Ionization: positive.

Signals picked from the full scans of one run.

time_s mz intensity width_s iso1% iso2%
79 133.056 1.0e1 5 - -
79 147.075 9.9e0 7 - -
79 124.042 2.6e1 3 - -
79 130.050 2.1e1 5 - -
80 128.959 1.7e1 5 - -
81 439.045 7.1e0 4 - -
81 242.993 4.5e1 7 - -
81 143.041 2.0e1 4 - -
82 113.029 2.0e1 4 - -
82 229.973 9.1e0 4 - -
82 145.957 6.1e0 5 - -
83 158.964 2.3e1 17 18 -
83 130.972 1.8e1 6 - -
83 186.961 6.1e0 9 - -
83 294.945 6.1e0 4 - -
83 163.104 5.1e0 4 - -
84 305.977 8.2e0 5 - -
86 143.036 2.6e1 5 - -
86 322.085 2.2e1 4 - -
87 115.043 1.2e1 5 - -
87 212.946 1.0e1 5 - -
87 102.058 5.1e0 11 - -
88 227.020 4.5e1 4 - -
88 125.025 4.7e1 4 - -
88 405.986 4.2e1 3 - -
88 320.145 1.8e1 5 - -
88 106.051 1.1e1 2 - -
88 244.989 8.9e0 6 - -
89 143.038 4.4e1 3 - -
89 130.047 3.5e1 4 - -
89 406.154 3.2e1 4 - -
89 175.028 2.7e1 5 - -
89 322.595 2.1e1 11 - -
89 643.169 1.7e1 6 - -
89 148.065 1.5e1 4 - -
89 175.117 1.0e1 3 - -
89 451.990 1.3e1 6 - -
90 409.025 4.3e1 4 - -
90 289.979 1.6e1 3 - -
90 446.981 1.2e1 4 - -
91 229.159 4.6e1 4 - -
91 147.079 1.5e1 4 - -
91 175.113 2.4e1 5 - -
91 346.131 2.1e1 5 - -
91 185.994 5.1e0 4 - -
92 102.093 1.8e1 5 - -
92 143.035 9.6e0 3 - -
92 158.967 2.4e1 6 - -
92 244.994 6.1e0 4 - -
93 117.935 8.1e0 2 - -
93 256.132 2.0e1 3 - -
94 277.039 1.1e1 3 - -
94 112.963 5.1e0 6 - -
95 229.977 1.9e1 5 - -
95 115.963 7.6e0 2 - -
95 128.952 1.6e1 4 - -
96 152.060 9.1e0 5 - -
97 228.972 3.7e1 3 - -
97 182.967 6.1e0 6 - -
98 130.971 1.8e1 5 - -
98 514.135 2.6e1 11 - -
98 292.137 1.4e1 4 29 -
99 128.031 5.1e0 5 - -
99 102.094 1.7e1 10 - -
99 143.960 1.6e1 6 - -
100 104.110 9.1e0 4 - -
101 182.082 1.4e1 5 - -
104 185.953 1.2e1 4 - -
104 155.000 2.1e1 5 - -
104 139.964 7.1e0 4 - -
105 141.004 6.1e0 4 - -
105 381.097 5.1e0 5 - -
105 118.942 5.1e0 13 - -
105 158.965 4.1e1 15 - -
106 322.592 2.6e1 4 - -
106 186.956 1.3e1 4 - -
107 148.064 1.0e1 5 - -
107 135.948 9.1e0 6 - -
107 157.030 5.1e0 8 - -
108 117.938 1.0e1 9 - -
109 330.062 3.9e1 3 - -
109 139.008 8.1e0 3 - -
109 115.042 7.1e0 6 - -
109 644.187 5.1e0 5 - -
109 635.219 9.1e0 5 - -
110 128.951 1.7e1 3 - -
111 158.003 8.1e0 3 - -
111 229.160 3.7e1 4 - -
111 102.091 1.4e1 3 - -
112 334.033 8.1e0 4 - -
113 308.086 4.5e1 3 - -
113 119.050 4.2e1 3 - -
113 217.956 2.0e1 4 - -
113 185.998 7.1e0 2 - -
113 189.962 2.7e1 3 - -
114 104.105 6.6e0 3 - -
114 141.025 6.1e0 3 - -
115 102.095 1.7e1 5 - -
115 170.049 4.2e1 4 - -
115 142.053 1.9e1 3 - -
115 201.023 8.3e0 3 - -
116 169.014 2.0e1 4 - -
116 142.967 1.1e1 2 - -
116 102.092 1.6e1 7 - -
116 114.075 7.1e0 5 - -
117 636.083 9.1e0 5 - -
118 137.060 2.2e1 3 - -
118 361.164 7.1e0 4 - -
119 241.159 2.4e1 4 - -
120 229.155 2.2e1 6 - -
120 128.954 2.8e1 9 - -
120 311.127 1.2e1 5 - -
120 145.927 8.1e0 9 - -
120 325.118 7.1e0 3 - -
121 130.968 2.4e1 7 - -
121 702.138 1.5e1 4 - -
121 130.051 7.0e0 3 - -
121 171.157 6.1e0 5 - -
121 116.073 1.3e1 5 - -
121 131.980 6.6e0 3 - -
122 288.211 1.1e1 3 - -
122 111.018 9.1e0 5 - -
122 780.326 8.1e0 3 - -
123 259.084 7.1e0 4 - -
124 186.959 1.8e1 9 - -
125 142.966 8.1e0 4 - -
125 143.121 7.1e0 5 - -
126 143.963 1.4e1 7 - -
126 158.004 1.4e1 10 - -
127 184.064 2.3e1 3 - -
127 152.068 8.4e0 3 - -
128 201.010 1.2e1 6 - -
129 385.018 7.1e0 3 - -
129 378.723 5.1e0 4 - -
131 148.073 6.1e0 4 - -
131 117.931 5.1e0 3 - -
132 155.006 3.0e1 10 - -
132 145.932 9.2e0 5 - -
133 158.964 4.6e1 6 - -
134 145.940 1.3e1 3 - -
134 361.213 1.1e1 2 - -
134 268.105 1.1e1 5 - -
134 100.509 6.1e0 6 - -
134 140.995 7.1e0 4 - -
134 112.976 6.1e0 3 - -
135 128.956 3.0e1 22 - -
135 102.093 2.3e1 13 - -
135 137.060 6.9e0 4 - -
135 160.080 2.4e1 4 - -
135 158.011 1.3e1 5 - -
136 158.967 4.4e1 5 - -
136 296.128 2.2e1 2 - -
136 182.079 6.2e0 4 - -
137 244.996 8.1e0 5 - -
137 132.104 6.1e0 3 - -
138 356.021 2.2e1 3 - -
138 322.097 6.1e0 7 - -
139 109.031 9.1e0 2 - -
140 112.958 8.1e0 3 - -
140 112.017 6.2e0 4 - -
141 159.964 8.5e0 5 - -
142 114.971 1.1e1 4 - -
142 158.007 1.1e1 3 - -
142 116.073 6.1e0 4 - -
143 179.048 1.4e1 7 - -
143 100.508 7.1e0 5 - -
143 217.159 3.3e1 3 - -
143 102.020 5.1e0 7 - -
144 184.978 6.1e0 5 - -
144 171.159 5.1e0 6 - -
145 138.967 5.1e0 6 - -
146 102.092 1.9e1 9 - -
147 155.007 2.3e1 3 - -
147 169.983 6.1e0 4 - -
148 110.018 8.1e0 8 - -
148 111.974 8.1e0 6 - -
149 114.974 1.2e1 9 - -
149 338.118 1.6e1 2 - -
149 112.023 8.2e0 4 - -
149 102.016 7.1e0 3 - -
150 112.016 7.1e0 4 - -
150 304.153 7.1e0 3 - -
151 143.964 6.1e0 3 - -
151 195.128 5.1e0 4 - -
153 103.055 2.7e1 3 - -
153 102.015 5.5e0 2 - -
153 149.064 3.2e1 3 - -
154 102.095 2.1e1 13 - -
154 185.986 1.3e1 4 - -
155 201.015 1.0e1 7 - -
156 398.140 5.1e0 2 - -
157 368.105 2.8e1 3 - -
157 158.003 1.3e1 4 - -
157 114.973 1.2e1 13 - -
157 115.966 1.0e1 3 - -
157 149.951 6.1e0 2 - -
159 370.002 3.2e1 3 - -
159 382.177 1.3e1 3 - -
159 130.971 2.9e1 9 - -
159 185.128 7.1e0 2 - -
